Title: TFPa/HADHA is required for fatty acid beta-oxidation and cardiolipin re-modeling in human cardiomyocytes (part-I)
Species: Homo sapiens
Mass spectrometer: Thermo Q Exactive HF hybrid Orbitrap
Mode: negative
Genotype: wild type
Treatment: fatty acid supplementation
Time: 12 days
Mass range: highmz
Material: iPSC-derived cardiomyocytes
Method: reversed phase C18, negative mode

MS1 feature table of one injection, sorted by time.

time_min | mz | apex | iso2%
8.45 | 1606.9247 | 6.3e4 | -
8.45 | 1632.9575 | 5.8e4 | -
8.45 | 1571.9464 | 5.7e4 | -
8.45 | 1573.8986 | 5.0e4 | -
8.45 | 1587.8937 | 4.8e4 | -
8.45 | 1697.9279 | 4.8e4 | -
8.45 | 1481.4488 | 4.3e4 | -
8.45 | 1608.9462 | 4.3e4 | -
8.45 | 1481.9643 | 3.4e4 | -
8.45 | 1591.8982 | 2.0e4 | -
8.46 | 1703.9463 | 5.3e4 | -
8.46 | 1651.9277 | 4.3e4 | -
8.46 | 1550.9183 | 1.2e5 | -
8.46 | 1615.9298 | 9.7e4 | -
8.46 | 1576.9427 | 8.8e4 | -
8.46 | 1598.9915 | 8.3e4 | -
8.46 | 1511.9427 | 7.1e4 | -
8.46 | 1478.4360 | 4.6e4 | -
8.46 | 1223.9073 | 3.7e4 | -
8.48 | 1533.9240 | 1.2e5 | -
8.48 | 1451.8169 | 9.9e4 | -
8.48 | 1569.9389 | 9.3e4 | -
8.48 | 1453.8839 | 3.1e4 | -
8.48 | 1434.9608 | 1.2e5 | 43
8.48 | 1449.6454 | 8.6e4 | -
8.48 | 1616.9322 | 8.3e4 | -
8.48 | 1572.8934 | 7.2e4 | -
8.49 | 1450.3144 | 8.9e4 | -
8.49 | 1571.8886 | 3.6e4 | -
8.49 | 1384.8459 | 1.0e5 | -
8.49 | 1385.7831 | 7.6e4 | -
8.50 | 1637.9614 | 8.4e4 | -
8.52 | 1635.9650 | 1.3e5 | -
8.52 | 1461.9703 | 1.2e5 | -
8.52 | 1519.8599 | 4.3e4 | -
8.53 | 1485.9726 | 6.0e4 | -
8.53 | 1491.4517 | 2.9e4 | -
8.53 | 1559.9569 | 7.8e4 | -
8.54 | 1536.9586 | 1.3e5 | -
8.54 | 1481.9713 | 1.3e5 | -
